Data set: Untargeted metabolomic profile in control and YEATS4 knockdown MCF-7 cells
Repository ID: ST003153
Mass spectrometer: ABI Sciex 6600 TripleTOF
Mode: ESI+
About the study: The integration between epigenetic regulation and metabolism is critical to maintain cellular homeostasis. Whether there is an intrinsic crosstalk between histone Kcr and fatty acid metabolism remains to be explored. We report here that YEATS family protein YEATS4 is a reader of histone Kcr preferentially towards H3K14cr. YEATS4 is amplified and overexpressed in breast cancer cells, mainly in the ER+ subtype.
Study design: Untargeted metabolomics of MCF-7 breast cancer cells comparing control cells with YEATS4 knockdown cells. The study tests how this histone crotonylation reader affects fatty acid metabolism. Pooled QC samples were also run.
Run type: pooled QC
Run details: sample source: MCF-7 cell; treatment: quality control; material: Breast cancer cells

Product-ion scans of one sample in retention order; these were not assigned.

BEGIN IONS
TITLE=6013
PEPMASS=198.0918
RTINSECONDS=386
40.0607 78
43.0194 78
46.9712 67
48.0056 67
54.9875 78
67.9653 78
71.9580 78
72.9089 78
82.0161 78
92.1130 78
95.0604 156
98.0835 78
98.9763 999
100.0446 78
109.0568 78
119.0901 78
120.0783 78
136.0361 78
138.0598 78
141.0631 67
141.9190 67
142.1451 67
142.9069 67
143.1556 67
147.0492 67
153.0692 156
172.0934 78
180.1217 78
END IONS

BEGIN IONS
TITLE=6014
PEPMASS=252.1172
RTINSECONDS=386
43.0204 258
56.0525 103
61.0288 103
68.0499 387
69.0342 206
70.0668 103
82.0682 103
84.0458 999
85.0330 206
86.0625 206
87.0444 258
96.0496 103
98.0613 360
98.9777 103
101.0607 103
102.0592 258
104.0723 258
114.0588 576
116.0789 206
124.0781 206
128.0735 258
130.0533 258
142.0564 155
152.0762 315
160.0694 155
170.0897 155
188.1017 301
206.1071 632
END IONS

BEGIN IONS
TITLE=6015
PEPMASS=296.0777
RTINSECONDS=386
44.9327 132
46.0674 529
68.0406 132
78.0609 132
85.0317 132
86.0938 397
87.0300 132
88.0055 132
91.8744 132
95.9821 132
104.1096 999
109.9185 132
112.0743 132
114.0633 132
115.0289 132
124.0954 397
124.8480 132
127.0577 132
131.0730 132
133.1633 132
135.9493 132
140.0834 132
143.8459 132
149.0258 265
152.9492 132
175.0856 132
178.0849 132
206.1092 397
END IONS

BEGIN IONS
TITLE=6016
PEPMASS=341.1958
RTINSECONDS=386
44.9138 85
60.9289 85
70.0679 999
71.9843 85
83.0643 85
98.0640 169
104.1053 85
113.0733 85
116.0804 85
116.9208 85
126.0616 85
126.9056 85
129.1302 85
130.0565 169
132.0321 85
136.0525 85
147.0798 254
149.0310 85
155.1015 85
155.9972 85
158.8342 85
165.0397 85
167.1098 85
170.0567 85
176.1509 85
180.2180 85
207.9959 169
244.1360 761
END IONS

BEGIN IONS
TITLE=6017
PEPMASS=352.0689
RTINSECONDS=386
62.9842 158
76.0231 158
98.9889 158
134.0307 158
156.9799 79
157.1649 79
162.0241 158
174.0180 237
186.0297 158
189.0319 237
195.0536 158
205.9942 395
220.0031 237
223.0214 999
225.0429 158
227.0459 316
239.0508 237
244.1426 158
261.0554 158
273.0639 158
278.0164 158
289.0530 158
295.0379 158
301.0574 237
307.0465 529
334.0618 158
335.0438 237
352.0733 316
END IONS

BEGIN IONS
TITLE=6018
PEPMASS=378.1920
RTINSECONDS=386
70.0668 54
73.0710 54
79.0949 54
84.0844 162
86.0573 54
94.0369 54
102.0492 54
110.0762 162
112.0535 54
122.0623 54
130.0869 108
134.1056 216
135.0789 54
136.0607 54
152.0745 54
159.0912 54
170.0787 54
175.1098 54
177.1109 54
178.0980 54
179.1178 108
180.0765 54
188.0998 108
195.1164 54
223.1158 999
276.0703 108
294.0804 108
318.9055 108
END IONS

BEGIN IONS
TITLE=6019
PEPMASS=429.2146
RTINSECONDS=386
65.0645 147
70.0656 855
116.0728 589
122.1430 147
130.0517 294
131.0360 147
133.0871 147
134.1007 147
136.0640 294
140.0933 147
155.0980 147
171.1158 589
179.0313 147
196.0618 294
199.1139 147
213.0980 294
217.0903 294
223.1221 294
224.1435 294
227.8747 147
231.1108 589
242.1594 294
258.1073 147
266.1161 147
270.1109 147
296.1252 442
314.1473 999
407.1200 294
END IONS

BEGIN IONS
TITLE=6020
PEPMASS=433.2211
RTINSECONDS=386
57.0522 53
70.0679 159
115.0923 106
116.0743 159
126.0569 106
130.1030 53
144.0752 53
158.1001 106
162.0205 53
169.0685 53
171.1103 53
175.1209 572
179.1461 53
196.0539 53
199.1099 159
201.1418 53
204.0864 53
213.0918 106
238.0935 106
241.1020 106
255.1244 212
273.1335 387
338.1533 106
389.2018 159
398.1806 106
402.9961 106
415.2073 106
433.2251 999
END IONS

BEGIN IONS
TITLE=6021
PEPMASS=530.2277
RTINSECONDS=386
58.8884 43
59.0384 43
112.0847 43
115.0817 43
120.0629 43
135.0642 43
159.0965 43
175.1247 86
180.0821 43
196.0205 43
200.7712 43
202.2056 43
205.1902 43
229.1260 86
230.1375 43
255.1109 43
260.2658 43
261.1599 43
265.1335 43
307.9608 43
310.1176 43
330.0718 86
340.8178 43
374.0532 86
411.1508 86
433.2192 86
468.2135 86
530.2313 999
END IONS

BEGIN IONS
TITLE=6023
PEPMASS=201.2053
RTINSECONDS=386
45.0382 55
46.0368 55
59.0157 55
68.0012 55
70.0679 110
72.0845 110
73.0602 110
74.0667 571
80.9757 165
83.0028 110
91.0961 110
92.1009 999
93.0840 833
94.1119 513
96.0427 55
98.9889 364
99.9813 55
110.1160 55
112.0787 55
112.9060 55
118.0831 55
120.0721 55
122.1461 110
122.9847 55
165.1625 110
166.1646 739
183.1731 55
184.1807 274
END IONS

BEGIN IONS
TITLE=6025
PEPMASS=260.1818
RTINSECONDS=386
46.0664 114
59.0632 37
70.0668 999
71.0620 205
72.0821 75
84.0509 37
86.1003 56
88.0886 243
95.0632 37
97.0812 56
98.0612 56
98.9763 231
104.1081 117
105.1100 37
106.1166 103
112.0921 56
114.0678 75
115.0862 130
116.0743 94
127.0038 56
129.1030 75
156.0709 75
172.1174 94
173.0959 135
203.1559 56
207.8824 130
212.1041 56
260.1819 56
END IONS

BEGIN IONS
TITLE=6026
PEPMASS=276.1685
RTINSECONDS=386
42.0342 24
60.0480 246
70.0656 192
71.0501 24
72.0833 24
74.0594 63
84.0818 999
85.0667 24
100.0797 35
102.0591 375
110.0615 35
111.0930 35
112.0906 47
114.1023 35
116.0774 59
125.1135 35
129.1046 264
130.0885 537
146.0828 72
147.1190 95
153.1040 47
156.0779 35
158.0983 124
170.0475 35
175.1209 147
198.1295 35
199.1099 59
216.1451 35
END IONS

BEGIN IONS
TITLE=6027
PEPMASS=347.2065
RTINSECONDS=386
44.0506 98
60.0480 98
70.0679 147
74.0606 147
84.0844 999
85.0900 98
86.0638 147
102.0577 98
114.0603 98
127.0909 98
129.1078 966
130.0918 564
147.1173 678
155.0893 147
156.0692 98
159.0805 98
171.1195 98
182.0337 98
183.0838 147
183.9767 98
199.1159 98
200.1405 98
214.0201 147
216.1409 98
218.1581 147
234.1610 196
259.1289 98
347.2013 275
END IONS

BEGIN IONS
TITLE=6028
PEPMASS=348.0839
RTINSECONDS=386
40.9605 100
60.0490 27
69.0377 27
84.0831 27
85.0317 27
97.0300 90
98.9875 68
115.0365 27
119.0410 27
129.1062 68
130.1126 41
131.0987 27
136.0656 999
147.1207 27
148.1145 27
165.0036 27
183.0780 27
199.1119 27
218.0086 27
219.1639 27
235.1513 27
260.9214 27
330.1842 27
END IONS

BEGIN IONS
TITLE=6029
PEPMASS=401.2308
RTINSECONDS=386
60.0458 18
70.0668 157
102.0577 49
112.0891 172
113.0748 16
115.0877 115
116.0743 387
130.0533 91
140.0850 110
158.0965 45
175.1246 21
213.1349 27
226.1257 44
227.1201 45
238.1282 16
251.1221 43
255.1558 177
256.1490 34
258.1683 82
268.1466 42
269.1371 16
272.1798 24
286.1620 268
304.1744 270
342.1786 63
353.2081 35
383.2195 72
401.2291 999
END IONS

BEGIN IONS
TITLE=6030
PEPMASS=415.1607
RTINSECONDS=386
70.0691 39
95.0604 19
112.0921 39
115.0922 29
116.0774 39
123.0564 83
140.0917 29
143.0346 39
177.0417 19
195.0477 29
212.0652 39
220.0740 19
225.1019 39
226.0729 56
240.1559 19
243.1073 87
251.1221 19
255.1513 39
286.1620 117
295.1128 345
304.1769 48
353.2108 29
358.1406 29
383.2305 39
397.1436 52
398.1245 48
401.2347 237
415.1615 999
END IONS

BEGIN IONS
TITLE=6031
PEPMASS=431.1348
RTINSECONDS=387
110.0733 56
129.1078 56
130.0276 56
131.0456 56
185.0992 111
221.1407 56
232.1096 56
243.1116 56
245.1582 56
256.1512 56
259.0746 56
266.1161 56
293.9936 56
294.1960 56
295.1224 111
307.6772 56
311.0885 56
315.1245 56
316.1082 56
320.7603 56
388.8885 56
393.0623 56
398.1413 56
402.1614 56
402.9848 111
415.1615 508
417.6909 56
431.1361 999
END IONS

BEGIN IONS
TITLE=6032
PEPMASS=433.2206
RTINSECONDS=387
40.9614 184
60.0523 184
70.0703 368
74.0582 184
79.0361 184
83.8989 184
85.1043 368
88.0437 184
112.0891 368
115.0877 184
126.0616 184
130.1014 184
133.1000 184
142.8380 184
155.0840 184
158.0594 552
159.0858 184
171.1195 184
175.1228 999
176.1099 184
187.0739 184
255.1154 368
273.1359 552
371.1857 368
389.1934 368
397.2024 368
415.2216 368
431.1332 736
END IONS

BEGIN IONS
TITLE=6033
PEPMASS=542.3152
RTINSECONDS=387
111.0634 65
116.0637 65
136.0607 130
155.0840 65
155.1943 65
157.1103 65
221.1114 65
244.1734 130
250.0853 65
273.1312 65
299.1535 65
301.1964 130
334.7608 65
348.0713 65
359.1067 65
362.1117 65
367.1165 130
389.1934 65
407.2135 65
409.0846 65
429.2152 65
433.2017 130
451.0701 65
461.2453 65
462.0304 65
467.0859 65
524.2163 130
542.3151 999
END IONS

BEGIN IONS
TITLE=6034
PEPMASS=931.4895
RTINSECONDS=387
131.0730 39
153.1787 39
235.1039 39
262.0828 39
298.0849 39
312.1255 39
359.0481 39
361.1763 39
438.1503 39
449.9247 39
455.3515 39
460.0388 39
498.2854 39
524.3032 39
525.1241 39
532.0159 79
542.2987 79
588.2903 39
625.0933 39
665.1893 39
723.2717 39
729.0546 39
801.4827 39
812.0969 39
839.9131 39
847.7719 39
922.9459 79
931.4961 999
END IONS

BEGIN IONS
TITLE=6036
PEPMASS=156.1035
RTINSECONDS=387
56.0514 79
66.0362 21
68.0522 39
81.0478 81
82.0542 189
83.0630 656
93.0487 398
95.0632 86
110.0762 999
END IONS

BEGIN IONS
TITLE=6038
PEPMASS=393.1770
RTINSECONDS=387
70.0656 127
84.0445 266
87.0562 127
92.1022 85
93.0840 85
110.0261 127
118.0068 42
122.1399 42
126.0569 999
131.0489 42
137.0592 85
138.0564 211
144.0718 42
149.0258 42
151.0330 42
153.0361 42
155.0473 85
156.0340 334
159.0717 42
166.1700 42
168.0741 42
173.0608 211
183.9710 42
186.0833 85
190.0903 127
194.1087 42
204.0904 169
280.1012 85
END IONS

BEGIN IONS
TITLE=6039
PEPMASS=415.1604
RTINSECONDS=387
123.0549 114
143.0346 47
146.1881 6
147.1037 6
150.0243 6
153.0709 6
153.9189 6
155.0438 13
164.8394 6
165.0668 6
173.0571 6
195.0438 25
212.0714 58
220.0803 19
225.0850 25
226.0771 42
238.0892 13
243.1051 85
277.0939 13
278.0774 13
295.1176 193
312.1255 13
313.2363 13
340.1306 25
358.1326 25
397.1492 31
398.1301 31
415.1586 999
END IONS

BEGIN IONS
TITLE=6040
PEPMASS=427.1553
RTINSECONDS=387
61.0079 69
70.0691 138
84.0432 207
97.0327 207
123.0611 69
130.0533 999
136.0673 609
137.0049 69
145.0332 138
155.0980 69
163.0507 69
169.1416 138
171.0809 69
178.0642 138
212.0734 69
213.8659 69
221.1741 69
226.0877 69
232.0817 69
243.0963 138
248.0293 69
249.3103 69
250.1009 833
252.1810 138
262.0668 69
295.1104 138
298.1165 207
415.1615 689
END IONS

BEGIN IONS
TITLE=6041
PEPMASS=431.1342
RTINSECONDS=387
71.0785 44
86.9959 44
120.9284 44
123.0580 44
126.1121 44
127.0878 44
129.1014 44
130.0485 44
136.0656 87
147.0833 87
199.7927 44
200.0908 44
212.0468 44
219.1264 44
229.1430 44
235.0845 44
244.1690 44
246.1472 87
258.1141 44
259.0633 44
269.0587 44
270.0439 44
289.2609 44
294.0587 44
298.1068 44
311.0835 131
344.7389 87
431.1332 999
END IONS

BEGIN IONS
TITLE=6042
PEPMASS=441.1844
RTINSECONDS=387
70.0703 250
84.0445 500
97.0341 250
98.0599 250
116.0713 250
127.0307 250
130.0517 500
134.0470 250
136.0689 749
144.0718 999
147.0781 500
155.0823 749
163.0866 250
166.9590 250
180.0538 250
197.1338 250
203.1419 250
208.0668 749
225.0998 749
226.0792 500
233.0848 250
250.1031 500
255.1064 500
273.1196 749
291.1306 749
298.1116 500
423.1718 749
431.1332 500
END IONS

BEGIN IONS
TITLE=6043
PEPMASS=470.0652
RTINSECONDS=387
70.0703 88
79.0211 44
97.0286 88
116.0774 44
136.0640 999
143.0883 44
144.0718 44
153.9712 44
171.1140 44
185.0973 132
190.1136 44
196.0244 44
208.0770 44
209.0695 44
210.1601 44
213.1308 44
225.0850 44
258.1096 44
262.3263 44
279.8167 44
290.7926 44
324.1191 44
330.0769 88
336.1276 44
338.1455 44
348.0818 301
355.2130 44
359.2505 44
END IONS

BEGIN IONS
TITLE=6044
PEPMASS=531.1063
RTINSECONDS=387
65.0509 176
93.8802 176
95.9876 176
136.0345 176
140.0168 352
147.0815 352
151.1487 176
165.0722 176
168.0194 176
173.0294 176
184.0110 352
197.1022 176
197.8724 176
215.0555 176
229.1174 176
241.0366 176
243.0481 999
277.2601 176
282.9568 176
287.0399 176
316.1632 176
325.7937 176
346.9657 176
362.8181 176
365.3656 176
401.0433 352
462.3265 352
513.2822 352
END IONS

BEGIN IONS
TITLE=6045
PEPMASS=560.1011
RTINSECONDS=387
133.0871 89
136.0656 538
183.2245 178
186.0968 89
197.0548 89
204.9265 89
225.0829 89
270.0024 89
275.7294 89
278.0211 89
293.9213 89
296.7156 178
298.8206 89
310.8729 89
317.6618 89
323.0270 89
341.9083 89
348.0818 999
353.6599 89
355.8570 89
381.2385 89
383.1260 89
394.1748 89
414.2142 89
417.8920 89
428.0746 89
458.2260 89
496.7807 89
END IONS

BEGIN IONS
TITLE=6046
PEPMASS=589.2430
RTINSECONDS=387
47.0098 42
77.9628 42
111.9493 42
135.0773 42
136.0656 42
141.0781 42
155.0875 42
180.0953 999
193.9071 42
198.0979 42
210.9125 42
233.0655 42
280.1106 42
282.0969 42
299.0295 42
310.0136 42
311.1331 42
316.8333 42
318.3861 42
325.0686 42
329.1252 42
348.0634 42
372.1800 42
374.0667 84
386.1966 42
428.0456 84
509.0943 169
527.1066 354
END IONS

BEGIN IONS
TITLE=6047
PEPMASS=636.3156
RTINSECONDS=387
93.9674 37
173.1163 37
180.0916 111
202.1316 37
212.2331 37
217.0054 37
220.9693 37
222.9542 37
249.0707 37
251.3025 37
265.9052 37
280.0941 37
282.1016 37
284.7990 37
287.1423 37
296.9553 37
317.3839 37
330.0693 37
336.1534 37
340.9345 37
394.2055 74
397.4630 37
411.0768 37
503.0715 74
509.0943 74
527.1066 74
539.2332 74
636.3239 999
END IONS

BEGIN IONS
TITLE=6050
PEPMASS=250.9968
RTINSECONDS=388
56.0483 44
59.0513 44
68.0510 88
69.0377 44
70.0679 44
79.0286 44
84.0445 252
85.0304 44
86.0612 88
87.0457 44
88.0952 44
96.0799 44
98.0613 88
98.9861 88
104.0737 44
130.0533 782
142.0513 88
149.0310 88
152.0867 88
153.8613 176
181.8726 88
196.9720 404
199.8781 88
206.1112 88
209.8852 176
210.8881 88
216.1224 88
223.9858 999
END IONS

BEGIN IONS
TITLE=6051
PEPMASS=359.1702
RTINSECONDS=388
67.8888 149
70.0668 149
79.9911 75
84.0806 75
86.0599 487
92.0968 75
122.0732 75
126.0585 75
130.0517 75
143.0850 999
159.0557 149
171.0827 427
181.9749 75
184.0797 224
185.0974 149
189.0919 224
196.0520 75
199.0782 75
212.0775 75
221.1052 75
224.1183 75
227.1095 75
227.2557 75
244.1405 75
258.1006 75
261.1326 149
266.9146 75
302.1386 149
END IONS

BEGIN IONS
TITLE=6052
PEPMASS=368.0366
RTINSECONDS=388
70.0668 999
101.0607 999
110.0718 999
154.9738 500
156.0850 500
166.0505 999
167.0880 500
168.0158 500
169.0137 500
171.0791 500
172.0621 500
176.1491 500
177.0380 500
179.9916 999
181.9977 999
182.9944 999
189.9877 500
190.0884 500
197.0371 500
199.9616 500
207.0080 500
213.9893 500
225.0998 500
235.1384 500
238.9987 500
243.2497 500
278.0422 999
285.9053 999
END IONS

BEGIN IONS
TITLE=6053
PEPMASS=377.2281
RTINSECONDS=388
69.9351 127
70.0668 380
74.0703 253
78.0981 127
84.0483 127
85.0874 127
100.0544 253
113.0659 127
115.0862 127
116.0713 127
130.0950 380
133.0871 127
141.0782 127
153.0796 127
156.0692 127
157.1015 127
158.0930 127
161.1665 127
175.1228 507
177.1016 253
185.0993 253
193.1036 253
203.1059 380
254.1287 253
257.0901 253
259.1515 380
333.1967 253
377.2264 999
END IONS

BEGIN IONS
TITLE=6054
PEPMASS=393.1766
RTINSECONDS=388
72.0857 103
73.0878 103
81.0289 51
84.0458 286
85.0356 51
86.0977 51
87.0588 103
98.1030 103
110.0232 154
111.0278 51
115.0862 51
116.0244 51
126.0585 999
131.0650 51
136.0771 51
138.0267 51
144.0735 51
145.0637 51
147.1174 51
156.0341 334
173.0627 601
186.0834 103
190.0904 205
204.0925 205
238.0892 103
280.1012 103
376.2744 103
377.2237 103
END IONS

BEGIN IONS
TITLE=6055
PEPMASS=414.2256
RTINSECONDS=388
41.0587 201
46.0655 401
70.0644 602
85.0408 201
86.0977 201
104.1124 201
110.0733 602
116.0728 201
126.0600 401
127.0909 401
129.0998 401
155.0508 401
158.0930 401
168.1506 201
169.1307 201
169.8937 201
173.0590 201
174.0829 401
186.0795 401
187.1200 201
197.1121 201
203.1519 401
214.0612 201
225.1799 201
234.1030 201
246.1142 201
255.1042 201
414.2257 999
END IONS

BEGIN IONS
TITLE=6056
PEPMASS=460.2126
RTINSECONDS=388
110.0718 72
116.0759 36
129.1062 72
147.1259 72
174.9871 36
180.0954 72
181.1020 72
194.1087 72
219.0932 36
225.0745 36
243.1577 36
248.2884 36
257.1757 36
270.1179 36
289.2514 36
297.1249 36
311.1778 36
312.1628 36
313.1543 999
319.1917 36
331.2474 36
363.2010 36
372.9830 36
396.1416 36
400.0027 36
414.2142 36
417.2718 36
425.1342 36
END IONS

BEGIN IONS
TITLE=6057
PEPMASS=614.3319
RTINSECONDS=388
43.0609 154
147.0748 154
199.1119 309
213.1349 463
230.7456 154
231.0552 154
232.0518 154
240.0274 154
257.1306 154
258.1345 154
277.7143 154
289.0817 154
296.1760 154
306.0844 154
308.1039 154
310.1622 154
313.1493 309
346.0501 309
355.0912 309
356.1036 463
359.0908 154
382.9638 154
409.1045 154
409.6562 154
410.1057 463
411.2421 999
414.2629 154
485.1564 617
END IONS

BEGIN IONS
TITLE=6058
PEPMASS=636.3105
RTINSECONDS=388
70.0644 999
140.1865 500
213.1308 500
279.1283 500
308.0915 500
330.0770 500
341.7629 500
344.9869 500
356.0904 500
358.1060 500
394.1693 500
408.8544 428
411.2364 999
413.2223 428
414.2629 428
415.2073 428
442.4499 500
457.4232 500
468.2683 500
485.1440 500
493.1508 500
515.1753 500
517.0399 500
546.1215 500
559.8661 500
614.1682 500
614.3876 999
618.1661 500
END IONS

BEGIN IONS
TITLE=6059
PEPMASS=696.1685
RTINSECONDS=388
136.0411 169
184.0682 169
220.1846 169
250.0965 169
290.0479 169
319.8724 169
348.0739 169
374.0314 169
389.0576 169
428.0427 169
467.7788 169
483.2669 169
506.6715 144
524.0620 169
541.0787 337
544.0872 337
553.3476 337
579.7962 169
608.0433 169
613.1029 169
620.5549 169
623.0676 337
625.7892 169
634.7048 169
636.3204 935
661.1469 337
679.1442 999
694.1544 169
END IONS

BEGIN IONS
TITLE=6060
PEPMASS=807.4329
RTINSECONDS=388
68.0325 333
212.0550 333
223.0025 333
223.1557 333
243.2431 333
300.0098 333
313.1990 333
318.1680 333
359.1680 333
424.4043 333
449.2096 333
530.3575 333
532.2202 333
539.2725 333
557.2787 999
563.1130 285
563.6835 285
564.6047 285
565.1191 285
607.7972 333
645.8496 333
670.3572 333
679.1552 666
696.4038 333
740.1810 333
741.8605 333
798.4896 333
804.9240 333
END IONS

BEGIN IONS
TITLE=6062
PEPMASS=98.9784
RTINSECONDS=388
41.0262 250
42.0361 500
43.0296 250
51.0716 214
54.0329 500
54.9896 999
55.9568 250
56.9695 500
57.9538 214
58.0544 214
61.0244 214
62.9652 250
64.0156 214
64.9263 214
70.0738 214
71.9545 500
74.0014 214
75.0801 214
80.9783 250
82.0695 500
84.0883 214
85.8683 214
86.0051 250
88.9745 214
90.9218 214
95.9890 214
98.9791 749
END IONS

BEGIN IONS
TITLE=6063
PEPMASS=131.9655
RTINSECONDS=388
41.0406 140
42.0342 22
43.0305 212
44.0496 379
45.0335 22
54.9844 22
56.0504 66
57.0565 22
58.0673 66
62.9307 999
68.0522 440
69.0739 66
72.0558 44
73.0266 22
84.0458 22
86.0638 367
87.0588 22
90.0582 66
103.9648 22
131.9675 44
END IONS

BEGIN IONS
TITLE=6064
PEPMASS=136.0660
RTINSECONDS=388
43.0204 38
55.0313 38
62.9307 38
65.0157 38
67.0335 57
82.0428 57
91.0599 57
92.0281 96
94.0437 57
109.0157 38
119.0380 999
136.0656 314
END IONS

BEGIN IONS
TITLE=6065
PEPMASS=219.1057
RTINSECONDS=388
41.0397 68
43.9191 34
44.0487 432
48.9046 34
51.0816 34
55.0156 34
56.0546 68
67.0565 34
68.0487 34
70.0727 34
82.0695 34
84.0458 999
85.0317 68
94.0369 34
98.9805 68
102.0577 257
104.1096 34
110.0630 68
111.9731 34
112.0788 68
119.0426 68
128.0799 34
130.0533 136
132.0466 34
136.9260 34
146.0590 34
148.0684 102
156.0692 68
END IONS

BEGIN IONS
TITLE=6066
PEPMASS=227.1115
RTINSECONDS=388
57.0682 200
66.0396 200
70.0644 599
71.0608 200
80.0539 200
83.0643 200
84.0458 999
85.0563 200
88.0793 200
95.0646 599
96.0868 200
98.0933 200
98.9777 200
110.0748 400
116.0713 200
122.0017 200
124.0969 200
125.0051 200
137.0050 200
140.0035 799
145.0112 400
148.0581 200
151.9082 200
156.0727 200
166.0487 200
167.8919 200
168.1597 200
170.0787 200
END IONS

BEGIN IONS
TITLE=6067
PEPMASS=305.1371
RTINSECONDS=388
60.0567 149
84.0471 149
85.0459 149
87.0352 149
110.0733 999
110.9760 149
112.0921 446
114.1038 149
121.0505 149
123.0689 298
124.0797 298
128.1085 149
130.0549 298
137.0560 149
140.0235 149
147.0833 149
150.0587 298
152.0416 149
156.0885 149
157.0768 149
163.0938 149
168.0049 149
171.9994 298
186.0278 298
199.0981 298
214.1065 298
243.1402 298
270.0994 446
END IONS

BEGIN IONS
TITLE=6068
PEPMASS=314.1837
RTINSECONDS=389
45.0373 120
70.0656 999
98.0627 120
104.9559 120
110.0615 120
121.0690 120
126.0711 120
134.0681 120
136.0640 239
138.0664 120
145.1365 120
146.0675 120
153.0918 120
182.0925 239
194.0891 239
195.0929 120
199.1159 120
206.1293 120
217.1276 598
230.1482 120
232.1032 120
242.1004 120
244.0197 120
252.1231 120
269.0656 120
280.1341 120
298.1650 120
314.1847 239
END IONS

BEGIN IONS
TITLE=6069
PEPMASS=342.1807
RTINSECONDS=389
70.0668 999
71.0691 73
85.0421 73
97.0203 73
102.0563 73
110.0748 219
116.0759 73
125.0821 73
130.0565 73
131.0521 73
137.8551 73
146.0573 73
147.0816 73
156.0780 73
158.0577 73
166.0650 146
181.1020 146
186.7914 73
187.0335 73
194.1048 73
196.9346 73
199.1119 219
217.1276 73
227.1201 73
244.1492 73
245.1274 219
248.0847 73
253.1081 73
END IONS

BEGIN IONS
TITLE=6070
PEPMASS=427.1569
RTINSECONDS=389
84.0561 130
90.0996 130
97.0313 195
118.0892 65
129.0440 65
130.0549 722
136.0640 324
142.0798 65
145.0316 65
163.0489 130
187.0777 65
191.0818 65
195.0909 65
213.1226 65
219.9115 65
227.1158 65
247.0322 65
250.0987 999
298.1141 260
299.3480 65
325.8876 65
330.0770 65
339.1878 65
347.8957 65
383.8581 65
391.1422 65
409.2154 65
410.2196 65
END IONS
